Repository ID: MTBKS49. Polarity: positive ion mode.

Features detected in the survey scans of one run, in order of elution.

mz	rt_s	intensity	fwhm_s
663.445	1043	9.0e1	5
765.541	1043	6.0e1	7
928.554	1044	1.2e2	10
860.656	1044	6.9e1	4
188.955	1044	4.9e1	26
190.956	1044	4.8e1	8
816.637	1045	7.6e1	5
763.509	1045	7.5e1	7
816.629	1045	8.7e1	5
722.424	1046	4.9e1	3
749.510	1046	4.3e1	4
787.468	1046	1.6e2	3
698.436	1046	8.9e1	3
700.453	1046	7.9e1	3
660.420	1046	6.9e1	4
463.328	1046	5.8e1	3
503.361	1046	5.7e1	6
773.517	1046	5.6e1	5
658.399	1046	4.9e1	6
780.550	1046	4.4e1	4
855.412	1047	1.8e2	4
740.478	1047	8.8e1	4
501.354	1047	6.8e1	4
698.445	1047	7.6e1	5
543.396	1047	6.9e1	4
501.346	1047	5.7e1	5
337.264	1048	9.8e1	6
728.585	1048	7.8e1	3
307.219	1048	7.4e1	6
795.561	1048	7.1e1	6
684.554	1049	6.0e1	5
569.417	1049	1.6e2	5
813.482	1049	1.6e2	4
859.588	1049	6.5e1	6
633.399	1049	4.8e1	3
673.424	1050	4.7e1	5
529.383	1050	1.5e2	6
489.352	1050	1.2e2	6
757.523	1050	8.6e1	5
640.529	1050	5.7e1	4
775.519	1050	5.5e1	6
838.557	1050	5.3e1	6
806.569	1050	5.2e1	5
731.457	1050	4.8e1	3
102.071	1050	4.2e1	5
529.379	1051	1.2e2	6
633.390	1051	6.1e1	6
713.459	1051	5.2e1	3
489.347	1051	1.1e2	7
748.436	1051	7.9e1	6
190.959	1051	4.4e1	6
766.510	1052	1.8e2	4
726.469	1052	1.1e2	6
686.439	1052	8.1e1	7
552.477	1053	4.5e1	4
108.905	1055	9.9e1	37
182.187	1055	1.0e2	5
103.956	1056	1.3e2	11
928.556	1056	9.3e1	16
144.981	1056	1.7e2	12
105.954	1056	6.1e1	10
102.089	1058	7.8e1	9
929.557	1058	5.1e1	12
606.278	1059	1.8e2	14
975.528	1059	5.7e1	7
146.978	1062	7.3e1	3
621.270	1062	4.8e1	8
429.364	1063	1.6e2	6
956.612	1063	7.7e1	13
848.489	1064	7.3e1	14
888.520	1064	6.6e1	8
190.955	1067	4.4e1	4
968.021	1069	1.5e2	2
102.964	1069	1.4e2	3
161.970	1069	8.4e1	3
848.506	1069	7.7e1	3
261.869	1069	6.2e1	3
1037.478	1069	6.1e1	3
526.198	1069	1.9e2	2
1145.418	1069	1.8e2	3
525.199	1069	1.7e2	2
337.147	1069	1.7e2	3
485.227	1069	1.3e2	3
1045.481	1069	1.1e2	4
488.252	1069	1.1e2	3
522.709	1069	9.4e1	2
365.791	1069	7.2e1	4
273.888	1070	1.4e2	3
111.521	1070	1.2e2	4
248.859	1070	1.1e2	4
276.893	1070	9.2e1	3
156.991	1070	9.1e1	4
500.230	1070	9.0e1	2
100.229	1070	6.0e1	4
545.691	1070	6.0e1	4
444.833	1070	4.6e1	5
223.985	1070	1.7e2	6
103.959	1070	1.6e2	5
267.891	1070	1.4e2	6
153.960	1070	9.5e1	7
